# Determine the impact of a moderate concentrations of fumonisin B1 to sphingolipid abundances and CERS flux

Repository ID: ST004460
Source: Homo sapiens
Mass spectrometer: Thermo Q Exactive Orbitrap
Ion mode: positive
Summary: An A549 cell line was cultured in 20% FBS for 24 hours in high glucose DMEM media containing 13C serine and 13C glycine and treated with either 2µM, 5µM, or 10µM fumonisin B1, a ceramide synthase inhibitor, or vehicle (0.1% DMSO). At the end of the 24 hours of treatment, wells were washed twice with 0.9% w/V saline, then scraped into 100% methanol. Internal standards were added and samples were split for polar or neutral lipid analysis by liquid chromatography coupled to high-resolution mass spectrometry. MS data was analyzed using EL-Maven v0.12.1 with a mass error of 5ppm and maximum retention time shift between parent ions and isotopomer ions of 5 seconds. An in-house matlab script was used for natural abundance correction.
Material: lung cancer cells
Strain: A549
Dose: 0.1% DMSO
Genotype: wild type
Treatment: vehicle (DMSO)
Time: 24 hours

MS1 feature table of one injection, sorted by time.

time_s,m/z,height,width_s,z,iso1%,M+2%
88,452.744,3.2e5,11,-,-,-
88,620.744,3.0e5,14,-,-,-
88,444.674,2.1e5,12,-,-,-
88,364.916,1.5e5,16,-,-,-
88,510.703,1.5e5,13,-,-,-
89,280.865,1.3e6,16,-,-,-
89,325.126,1.1e6,17,-,-,-
89,446.671,5.4e5,13,-,-,-
89,270.797,4.2e5,14,-,-,-
89,506.627,3.9e5,12,-,-,-
89,470.715,2.1e5,13,-,-,-
89,654.659,2.1e5,13,-,-,-
89,397.147,1.8e5,18,-,-,-
89,712.617,1.6e5,11,-,-,-
89,396.783,8.6e5,14,-,-,-
89,560.789,5.3e5,17,-,-,-
89,538.742,3.6e5,15,-,-,-
89,564.585,2.7e5,12,-,-,-
89,508.624,2.4e5,11,-,-,-
89,458.735,2.1e5,12,-,-,-
89,232.935,2.0e5,22,-,-,-
89,246.170,1.8e5,9,-,-,-
89,622.544,1.8e5,12,-,-,-
89,612.674,1.6e5,13,-,-,-
89,734.665,1.6e5,10,-,-,-
90,220.910,1.5e6,16,-,-,-
90,360.871,1.1e6,17,-,-,-
90,338.824,9.1e5,14,-,-,-
90,478.786,7.1e5,14,-,-,-
90,336.827,7.0e5,15,-,-,-
90,388.712,5.8e5,13,-,-,-
90,398.780,5.5e5,14,-,-,-
90,422.824,5.4e5,16,-,-,-
90,330.753,3.8e5,13,-,-,-
90,514.697,3.2e5,14,-,-,-
90,274.792,3.1e5,15,-,-,-
90,700.751,2.7e5,15,-,-,-
90,332.750,2.4e5,13,-,-,-
90,450.665,2.4e5,12,-,-,-
90,224.904,2.0e5,16,-,-,-
90,306.907,1.8e5,20,-,-,-
90,400.777,1.6e5,13,-,-,-
90,278.868,1.4e6,16,-,-,-
90,420.827,1.3e6,15,-,-,-
90,222.907,1.1e6,19,-,-,-
90,418.830,9.6e5,15,-,-,-
90,454.741,5.8e5,13,-,-,-
90,480.783,4.6e5,14,-,-,-
90,476.789,4.2e5,15,-,-,-
90,412.757,4.0e5,12,-,-,-
90,618.748,3.8e5,16,-,-,-
90,494.760,3.0e5,14,-,-,-
90,354.798,2.9e5,14,-,-,-
90,388.910,2.4e5,20,-,-,-
90,534.748,2.4e5,14,-,-,-
90,328.756,2.4e5,13,-,-,-
90,552.719,2.3e5,14,-,-,-
90,652.662,1.8e5,13,-,-,-
90,472.712,1.8e5,15,-,-,-
90,554.716,1.7e5,14,-,-,-
90,356.795,1.6e5,9,-,-,-
90,573.252,1.6e5,9,-,-,-
91,502.830,8.0e5,18,-,-,-
91,504.827,3.9e5,16,-,-,-
91,678.703,2.3e5,15,-,-,-
91,392.706,2.2e5,12,-,-,-
91,410.759,2.0e5,14,-,-,-
91,348.013,1.8e5,24,-,-,-
91,736.662,1.6e5,12,-,-,-
91,370.900,1.5e5,19,-,-,-
91,584.834,6.0e5,18,-,-,-
91,536.745,4.6e5,14,-,-,-
91,296.839,3.1e5,19,-,-,-
91,274.964,2.7e5,16,-,-,-
91,540.739,1.5e5,15,-,-,-
92,362.868,1.0e6,17,-,-,-
92,500.833,6.6e5,15,-,-,-
92,230.938,5.7e5,24,-,-,-
92,642.792,4.5e5,17,-,-,-
92,640.795,2.5e5,17,-,-,-
92,702.748,2.3e5,17,-,-,-
92,414.754,2.2e5,15,-,-,-
92,616.751,2.1e5,15,-,-,-
92,442.875,1.4e6,19,-,-,-
92,436.801,4.8e5,16,-,-,-
92,434.804,3.5e5,15,-,-,-
92,724.795,2.9e5,20,-,-,-
92,241.068,2.3e5,18,-,-,-
92,634.722,2.2e5,15,-,-,-
92,352.801,2.1e5,13,-,-,-
92,658.766,2.0e5,20,-,-,-
92,722.798,1.8e5,17,-,-,-
92,287.939,1.7e5,19,-,-,-
93,393.083,4.1e5,20,-,-,-
93,518.804,3.8e5,18,-,-,-
93,558.792,3.2e5,17,-,-,-
93,578.760,2.2e5,12,-,-,-
93,309.948,1.9e5,24,-,-,-
93,716.725,1.7e5,16,-,-,-
93,530.671,1.7e5,13,-,-,-
93,698.754,1.6e5,15,-,-,-
93,302.913,1.7e6,21,-,-,-
93,444.872,1.5e6,19,-,-,-
93,386.913,1.4e6,22,1,7,-
93,304.910,1.1e6,21,-,-,-
93,524.878,9.1e5,20,-,-,-
93,238.881,5.3e5,19,-,-,-
93,378.842,3.9e5,18,-,-,-
93,364.865,3.5e5,15,-,-,-
93,320.884,3.4e5,21,-,-,-
93,586.830,2.9e5,19,-,-,-
93,644.789,2.4e5,19,-,-,-
93,598.811,2.1e5,17,-,-,-
93,470.913,2.0e5,23,-,-,-
93,247.954,1.8e5,25,-,-,-
94,376.845,3.8e5,18,-,-,-
94,294.842,2.9e5,17,-,-,-
94,496.757,2.2e5,14,-,-,-
94,610.875,1.9e5,23,-,-,-
94,526.875,8.2e5,22,1,11,-
94,562.786,3.5e5,16,-,-,-
94,462.843,2.1e5,17,-,-,-
94,520.801,2.1e5,15,-,-,-
94,492.763,1.9e5,15,-,-,-
94,636.719,1.7e5,13,-,-,-
94,331.002,1.6e5,19,-,-,-
95,236.884,8.4e5,20,-,-,-
95,245.957,5.9e5,25,-,-,-
95,458.849,5.5e5,20,-,-,-
95,318.887,5.1e5,20,-,-,-
95,582.836,4.5e5,19,-,-,-
95,446.869,4.2e5,19,-,-,-
95,622.855,2.6e5,19,-,-,-
95,438.798,2.6e5,16,-,-,-
95,261.931,2.0e5,21,-,-,-
95,403.910,2.0e5,26,-,-,-
95,602.805,1.6e5,19,-,-,-
95,576.763,2.9e5,16,-,-,-
95,746.843,2.1e5,21,-,-,-
95,740.769,1.9e5,16,-,-,-
95,327.960,1.6e5,25,-,-,-
95,574.766,1.6e5,16,-,-,-
96,402.887,4.4e5,20,-,-,-
96,600.807,2.9e5,21,-,-,-
96,452.903,2.0e5,21,-,-,-
97,540.852,4.1e5,19,-,-,-
97,425.958,1.8e5,16,-,-,-
97,343.955,1.6e5,28,-,-,-
97,516.807,2.9e5,15,-,-,-
97,528.872,2.4e5,21,-,-,-
98,666.837,3.8e5,20,-,-,-
98,401.913,2.1e5,25,-,-,-
98,468.916,1.2e6,23,-,-,-
98,550.919,7.3e5,21,-,-,-
98,482.893,7.0e5,19,-,-,-
98,542.849,3.7e5,19,-,-,-
98,664.840,3.2e5,18,-,-,-
98,726.792,1.9e5,17,-,-,-
98,704.858,1.8e5,15,-,-,-
98,225.035,1.6e5,34,-,-,-
98,660.763,1.6e5,14,-,-,-
99,262.925,1.7e6,21,-,-,-
99,400.890,7.3e5,20,-,-,-
99,328.954,6.7e5,28,-,-,-
99,299.009,5.9e5,25,-,-,-
99,606.881,5.7e5,23,-,-,-
99,460.846,5.1e5,21,-,-,-
99,484.890,4.4e5,21,-,-,-
99,246.095,2.0e5,29,-,-,-
99,668.834,1.9e5,18,-,-,-
99,682.810,2.5e5,14,-,-,-
99,221.042,2.3e5,20,-,-,-
99,316.028,2.2e5,21,-,-,-
99,748.840,2.2e5,18,-,-,-
99,467.922,1.6e5,22,-,-,-
100,690.881,3.9e5,17,-,-,-
100,608.878,5.7e5,21,-,-,-
100,688.884,3.5e5,18,1,21,-
101,410.957,1.2e6,23,1,9,-
101,630.925,7.7e5,18,-,-,-
101,285.996,7.1e5,28,-,-,-
101,276.902,5.7e5,17,-,-,-
101,714.925,2.7e5,17,-,-,-
101,706.855,1.9e5,16,-,-,-
101,564.896,4.6e5,18,-,-,-
101,632.922,4.4e5,20,1,18,-
101,624.852,3.0e5,17,-,-,-
101,476.948,3.0e5,17,-,-,-
102,548.922,1.1e6,23,-,-,-
102,342.931,6.8e5,21,-,-,-
102,355.047,3.2e5,15,-,-,-
102,566.893,3.1e5,19,-,-,-
102,389.041,1.6e5,17,-,-,-
102,296.066,1.3e6,15,-,-,-
102,654.970,1.0e6,15,-,-,-
102,492.961,8.7e5,19,-,-,-
102,574.964,4.9e5,17,-,-,-
102,712.929,4.7e5,15,1,20,-
102,394.945,3.1e5,24,-,-,-
102,409.964,2.8e5,25,-,-,-
